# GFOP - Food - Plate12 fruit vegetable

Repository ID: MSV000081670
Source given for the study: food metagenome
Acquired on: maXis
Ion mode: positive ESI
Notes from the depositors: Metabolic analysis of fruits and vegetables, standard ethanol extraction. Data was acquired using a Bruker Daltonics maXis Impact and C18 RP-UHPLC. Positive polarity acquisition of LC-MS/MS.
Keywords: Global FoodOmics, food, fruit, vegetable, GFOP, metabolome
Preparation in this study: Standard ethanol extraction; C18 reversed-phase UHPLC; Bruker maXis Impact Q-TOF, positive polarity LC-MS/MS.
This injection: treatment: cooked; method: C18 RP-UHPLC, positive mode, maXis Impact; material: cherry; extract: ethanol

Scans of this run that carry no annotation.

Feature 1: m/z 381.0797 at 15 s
138.037 91
150.036 65
156.035 84
191.041 80
200.042 198
201.052 362
202.059 322
203.054 999
205.067 129
381.082 176

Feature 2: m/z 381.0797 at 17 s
156.036 240
162.037 141
171.043 168
192.046 229
200.045 252
201.051 893
202.059 953
203.053 999
205.069 235
381.076 154

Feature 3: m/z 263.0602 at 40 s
105.003 160
114.008 999
126.007 260
128.023 235
140.005 647
149.010 165
154.021 364
182.033 237
190.987 170
208.997 252

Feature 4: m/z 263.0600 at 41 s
105.003 175
114.007 999
126.008 221
128.023 215
140.005 767
154.020 436
168.016 195
182.034 278
190.986 230
208.997 321

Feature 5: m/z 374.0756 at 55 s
117.032 70
135.045 151
143.003 29
145.028 107
163.039 999
164.042 74
215.051 30
237.008 41
255.016 54
273.026 81

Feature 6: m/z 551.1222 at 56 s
135.043 122
145.028 85
163.038 999
164.042 94
273.028 60
393.047 61
411.057 78
429.070 191
430.074 40
447.078 48

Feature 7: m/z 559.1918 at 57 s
144.081 27
146.060 99
159.092 28
163.038 100
188.070 999
189.073 128
205.097 302
206.100 45
377.085 22

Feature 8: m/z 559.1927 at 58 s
144.082 21
146.060 89
159.091 39
163.039 118
188.070 999
189.074 144
205.097 288
206.099 29
377.082 38

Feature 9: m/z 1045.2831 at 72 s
329.065 80
423.073 124
424.075 36
557.110 30
575.119 999
576.121 322
577.126 65
1045.284 335

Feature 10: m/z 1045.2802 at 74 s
287.054 25
329.069 69
423.071 101
557.108 35
575.120 999
576.120 350
577.122 75
1045.282 367

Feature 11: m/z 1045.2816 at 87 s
287.056 23
329.068 68
423.072 92
424.077 27
557.109 40
575.119 999
576.122 317
577.126 69
1045.284 336

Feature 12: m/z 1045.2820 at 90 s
329.066 75
423.071 90
424.075 30
557.108 36
575.118 999
576.122 363
577.124 75
1045.284 363

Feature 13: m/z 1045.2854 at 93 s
287.056 28
329.065 72
423.070 92
424.077 25
557.109 45
575.118 999
576.122 325
577.126 75
1045.283 374

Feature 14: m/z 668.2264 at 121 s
91.054 328
245.069 176
279.039 307
321.051 265
452.145 762
453.151 121
471.118 572
472.121 116
622.030 999
623.033 140

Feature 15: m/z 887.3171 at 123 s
91.055 30
145.049 29
163.060 21
452.144 253
453.147 44
455.153 999
456.157 203
457.160 40
471.119 29

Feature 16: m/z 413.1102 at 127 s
135.044 255
145.027 195
163.039 999
164.043 166
207.032 78
219.018 148
237.030 150
279.040 132
309.063 81
327.072 396

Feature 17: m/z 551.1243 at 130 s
135.044 50
145.031 48
163.040 999
164.043 102
273.029 81
393.048 54
405.066 48
411.063 117
429.069 188
447.083 58

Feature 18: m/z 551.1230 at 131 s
135.043 80
145.027 57
163.039 999
164.043 128
273.028 56
374.074 50
393.047 47
405.077 45
411.059 157
429.070 143

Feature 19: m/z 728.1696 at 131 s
163.039 619
164.044 54
355.103 118
356.109 22
374.074 41
377.085 999
378.087 112
585.108 21

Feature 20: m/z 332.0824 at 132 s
105.034 177
135.045 127
135.079 93
149.061 999
150.064 165
163.039 136
164.045 49
237.026 82
327.076 49

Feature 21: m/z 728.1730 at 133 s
163.039 591
164.042 75
215.053 28
355.103 128
356.105 26
359.073 20
374.079 34
377.085 999
378.088 138
585.110 27

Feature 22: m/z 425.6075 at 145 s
117.034 91
135.044 145
158.996 117
163.039 999
164.043 167
185.012 99
203.025 120
219.018 201
237.028 103
363.063 112

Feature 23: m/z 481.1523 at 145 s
163.036 47
259.079 41
287.056 35
318.101 42
347.094 800
348.099 79
363.085 48
374.107 364
375.102 38
481.150 999

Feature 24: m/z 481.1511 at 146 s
85.030 36
163.040 36
287.055 47
318.095 51
347.096 621
348.100 88
363.091 39
374.105 242
375.107 39
481.151 999

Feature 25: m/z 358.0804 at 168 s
119.050 358
143.001 56
147.044 999
148.051 142
163.039 127
163.075 63
203.006 64
221.011 64
257.029 68
307.046 57

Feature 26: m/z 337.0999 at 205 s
117.030 44
119.049 56
120.081 65
135.045 204
145.028 195
147.042 161
163.039 999
164.040 147

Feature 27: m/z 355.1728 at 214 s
129.102 37
163.042 52
251.096 46
355.172 999

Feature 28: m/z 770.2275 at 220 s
129.055 84
145.051 91
285.042 95
287.054 761
288.061 137
300.062 999
303.049 158
313.071 297
462.117 91
599.121 200

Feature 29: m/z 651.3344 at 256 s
169.133 109
201.124 106
229.116 249
337.106 355
338.113 182
351.052 195
363.048 234
388.695 159
501.083 999
502.083 289

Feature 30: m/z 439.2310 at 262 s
203.055 32
277.176 40
369.193 65
370.193 32
439.230 999

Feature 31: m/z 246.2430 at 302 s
88.078 119
106.087 77
202.217 55
228.233 143
246.244 999

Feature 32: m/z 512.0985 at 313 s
169.063 33
296.058 999
297.062 240
298.055 308
299.061 30
332.038 61
334.032 36
350.047 216
351.050 95
352.045 138

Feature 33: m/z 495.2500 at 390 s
125.000 65
184.073 999
335.258 115
375.248 49
437.212 60
453.169 41
455.216 536
456.222 93
471.183 241
472.180 75

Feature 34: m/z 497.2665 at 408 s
184.075 87
195.005 112
337.204 103
337.275 349
377.266 110
439.221 163
457.233 999
458.239 200
473.196 634
474.203 97

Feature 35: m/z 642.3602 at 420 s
152.072 126
188.092 559
220.036 97
294.073 121
339.289 999
340.291 214
463.220 146
540.305 185
558.316 381
559.322 139

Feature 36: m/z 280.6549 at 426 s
104.108 236
125.000 667
131.002 272
136.930 339
180.957 206
181.027 354
184.074 999
198.965 307
216.979 416
240.100 407

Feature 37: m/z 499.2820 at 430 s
184.074 347
195.000 60
313.276 65
339.288 341
340.291 80
441.237 135
459.248 999
460.253 127
475.214 237
476.213 70

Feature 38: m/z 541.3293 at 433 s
86.096 37
104.107 330
146.981 152
184.073 38
339.290 164
485.264 999
486.266 159
504.344 61
539.318 148
541.327 42

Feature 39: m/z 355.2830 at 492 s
317.177 73
335.187 163
355.279 999

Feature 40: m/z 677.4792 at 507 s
184.072 138
577.524 21
677.482 999

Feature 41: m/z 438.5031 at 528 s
95.084 51
97.102 50
155.013 151
339.288 214
438.503 999

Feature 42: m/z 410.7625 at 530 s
125.001 73
163.011 80
175.148 70
216.977 58
319.198 97
337.163 81
337.205 999
338.208 238
355.220 166
356.221 77

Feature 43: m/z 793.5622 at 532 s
146.982 120
184.073 999
185.076 72
502.327 72
621.486 124
622.483 76
745.482 140
746.488 79
782.568 162
783.576 93

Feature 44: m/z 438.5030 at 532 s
98.984 84
155.011 73
242.292 35
339.288 165
438.503 999

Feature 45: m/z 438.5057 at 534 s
98.983 59
109.099 38
155.010 71
339.288 124
340.299 50
438.504 999

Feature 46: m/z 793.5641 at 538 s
146.983 91
184.073 999
185.078 60
502.326 52
621.485 95
622.488 54
745.483 118
746.485 44
782.566 135
783.572 65

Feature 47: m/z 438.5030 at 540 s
98.986 46
139.111 47
155.011 74
339.291 151
438.504 999

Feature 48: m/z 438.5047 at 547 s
155.010 40
339.288 182
340.295 39
438.503 999

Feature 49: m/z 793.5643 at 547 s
146.980 128
184.073 999
185.076 119
502.334 40
621.483 106
622.482 53
745.473 122
746.479 70
782.570 170
783.569 99

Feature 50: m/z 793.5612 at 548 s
146.983 151
184.073 999
185.077 61
599.502 71
621.485 135
622.492 38
745.481 135
746.485 43
782.572 179
783.566 65

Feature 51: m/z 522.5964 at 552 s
184.075 150
339.296 61
520.583 71
522.599 999

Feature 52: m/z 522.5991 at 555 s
184.074 115
381.331 43
520.577 65
522.598 999

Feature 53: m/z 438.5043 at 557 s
98.982 44
339.290 136
438.504 999

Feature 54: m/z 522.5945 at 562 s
184.074 115
479.276 30
520.583 81
522.597 999

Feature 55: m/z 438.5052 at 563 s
95.088 46
155.008 109
339.289 76
438.504 999

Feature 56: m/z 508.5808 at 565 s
176.969 31
184.073 84
502.325 114
508.583 999

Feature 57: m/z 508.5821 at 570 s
184.074 114
337.162 50
502.319 39
508.581 999

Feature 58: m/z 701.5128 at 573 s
183.044 66
184.074 999
239.237 66
263.233 78
313.271 84
575.506 802
576.509 279
577.513 67
699.476 680
699.973 511

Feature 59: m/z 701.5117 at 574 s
109.103 82
183.039 84
184.073 999
313.273 87
573.493 100
575.503 937
576.507 377
577.511 144
699.476 702
699.978 798

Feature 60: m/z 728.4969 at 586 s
184.072 96
337.106 246
341.303 80
575.502 621
576.509 253
599.498 91
601.519 325
602.527 172
603.532 125
728.496 999

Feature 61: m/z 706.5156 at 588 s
108.084 42
184.074 999
185.077 57
562.487 35
563.505 72
576.514 47
577.515 219
579.539 44
703.531 132
704.538 84

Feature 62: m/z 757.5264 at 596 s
117.088 44
183.042 49
184.073 741
575.506 117
599.507 54
601.528 111
631.565 261
632.568 149
755.446 117
757.518 999

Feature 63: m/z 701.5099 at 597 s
184.073 324
263.240 82
313.273 132
573.491 129
575.504 999
576.507 435
577.511 106
698.452 399
698.952 270
699.463 133

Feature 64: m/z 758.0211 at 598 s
95.086 46
125.000 37
184.073 669
575.501 99
601.514 63
631.568 194
632.569 75
755.456 95
756.502 184
758.021 999

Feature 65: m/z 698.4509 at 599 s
95.087 76
183.041 80
313.273 80
337.272 101
573.488 127
575.503 999
576.508 383
597.488 86
599.505 182
698.452 671

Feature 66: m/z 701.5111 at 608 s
184.073 369
263.236 103
313.273 110
337.275 96
563.505 147
573.491 144
575.503 999
576.508 377
577.512 91
698.445 92

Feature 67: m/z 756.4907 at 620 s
123.116 46
148.998 48
184.073 189
263.238 49
575.503 639
576.507 206
615.534 50
631.565 183
632.568 78
756.491 999

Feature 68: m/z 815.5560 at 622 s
157.102 33
184.073 62
313.196 24
575.508 24
631.563 25
632.572 22
679.458 23
687.626 97
688.626 54
815.560 999

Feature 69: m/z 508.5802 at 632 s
203.053 26
508.581 999

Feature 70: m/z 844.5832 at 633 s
117.092 24
270.907 25
389.253 24
447.289 29
505.337 28
563.379 46
679.460 45
680.468 23
737.504 23
844.582 999

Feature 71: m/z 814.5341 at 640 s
87.045 39
184.073 40
264.269 97
417.241 43
475.287 40
687.628 137
688.628 67
791.523 42
812.059 44
814.535 999

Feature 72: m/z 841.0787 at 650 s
203.124 638
417.246 755
475.287 760
533.334 999
591.373 994
599.498 516
649.416 872
707.449 882
765.507 628
823.543 554

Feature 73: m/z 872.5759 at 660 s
87.044 53
417.247 37
475.283 60
533.331 36
591.370 57
649.415 58
707.460 55
765.501 63
870.596 41
872.577 999

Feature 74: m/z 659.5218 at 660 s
355.283 136
377.270 58
409.325 55
549.491 117
550.480 56
659.523 999

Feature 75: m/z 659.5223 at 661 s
355.287 133
356.288 53
377.265 50
409.333 84
549.484 114
550.497 50
571.477 68
659.521 999

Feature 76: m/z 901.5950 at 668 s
200.122 48
417.244 49
475.289 48
533.330 57
591.371 50
649.414 66
707.459 51
765.497 45
823.542 44
901.598 999

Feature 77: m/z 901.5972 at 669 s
87.045 43
475.289 49
533.332 54
591.366 62
649.418 67
707.456 44
765.489 40
823.541 35
899.125 44
901.597 999

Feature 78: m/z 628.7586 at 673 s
389.239 61
505.329 88
625.385 51
628.759 999

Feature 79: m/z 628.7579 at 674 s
133.975 55
175.133 51
447.298 82
563.383 49
621.418 57
625.328 53
625.388 83
626.318 62
628.760 999

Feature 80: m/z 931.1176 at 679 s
475.286 44
533.330 32
591.371 44
649.417 32
707.461 43
708.456 28
928.142 38
928.640 38
929.154 31
931.119 999

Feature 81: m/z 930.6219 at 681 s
87.045 29
157.125 28
200.120 34
475.289 53
533.334 58
649.406 38
707.462 44
765.495 44
823.534 43
930.618 999

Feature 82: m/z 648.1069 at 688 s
313.202 52
337.104 153
341.195 38
380.251 42
389.246 38
438.293 39
447.287 37
648.103 999

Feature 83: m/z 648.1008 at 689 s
337.107 111
371.240 28
380.247 38
389.254 38
409.266 45
447.295 45
467.814 48
563.374 33
632.419 45
648.106 999

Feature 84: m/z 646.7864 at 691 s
337.106 999
389.252 290
423.259 240
438.287 302
452.287 276
496.330 234
563.390 261
632.413 285
643.440 296
643.770 569

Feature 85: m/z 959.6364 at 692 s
157.121 39
417.246 33
475.286 60
533.326 38
591.370 35
707.457 39
765.494 51
957.158 41
957.652 43
959.639 999

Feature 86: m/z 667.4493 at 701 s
651.755 42
667.449 999

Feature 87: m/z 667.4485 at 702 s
409.262 38
438.293 46
475.287 38
505.335 50
525.351 40
533.327 39
646.429 38
651.427 56
651.764 89
667.447 999

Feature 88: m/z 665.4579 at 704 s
438.284 522
496.334 512
510.319 517
651.431 781
651.771 639
652.108 619
652.444 634
662.774 999
663.118 766
663.456 684

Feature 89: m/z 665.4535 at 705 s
409.268 579
447.287 441
496.328 346
505.336 383
539.851 361
651.441 456
651.768 656
662.785 660
663.119 999
663.451 890

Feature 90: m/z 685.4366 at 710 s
685.292 6
685.436 999

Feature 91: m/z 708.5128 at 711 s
439.202 84
495.267 647
496.269 266
551.329 817
552.332 348
607.392 999
608.396 514
663.455 688
664.457 363
665.466 76

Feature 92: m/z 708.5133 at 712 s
439.206 127
495.267 898
496.270 282
551.328 999
552.335 324
607.392 991
608.393 382
663.452 891
664.458 427
665.465 134

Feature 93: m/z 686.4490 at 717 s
417.234 36
452.287 48
481.313 35
559.516 56
670.788 48
671.118 38
686.453 999

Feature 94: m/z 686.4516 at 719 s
87.045 30
409.271 30
417.245 34
559.511 58
597.399 28
670.783 46
671.113 50
679.459 27
683.439 28
686.450 999

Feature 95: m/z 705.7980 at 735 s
423.254 51
452.291 84
577.522 206
578.524 90
690.463 80
705.797 999

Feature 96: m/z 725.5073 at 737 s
148.997 999
575.505 146
577.523 298
597.490 255
599.503 312
600.506 191
685.441 104
722.488 140
723.495 239
725.514 579

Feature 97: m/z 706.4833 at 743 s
496.337 46
577.533 32
704.503 111
706.482 999

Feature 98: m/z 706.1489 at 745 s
117.094 37
380.241 92
389.248 38
409.268 37
447.298 40
467.308 81
577.527 67
704.503 94
706.151 999

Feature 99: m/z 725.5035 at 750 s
148.998 999
167.008 149
577.521 247
578.527 163
597.481 243
599.500 367
600.501 190
685.439 180
723.488 360
725.503 826

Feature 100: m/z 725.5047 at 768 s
148.998 683
575.504 89
577.522 266
578.521 81
597.488 160
599.500 228
600.502 88
722.479 211
723.502 215
725.502 999

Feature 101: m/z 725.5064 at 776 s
148.997 854
443.251 80
577.524 262
578.518 155
597.488 178
599.500 388
600.504 124
722.483 152
723.492 362
725.502 999

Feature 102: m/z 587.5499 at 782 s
205.071 6
587.550 999
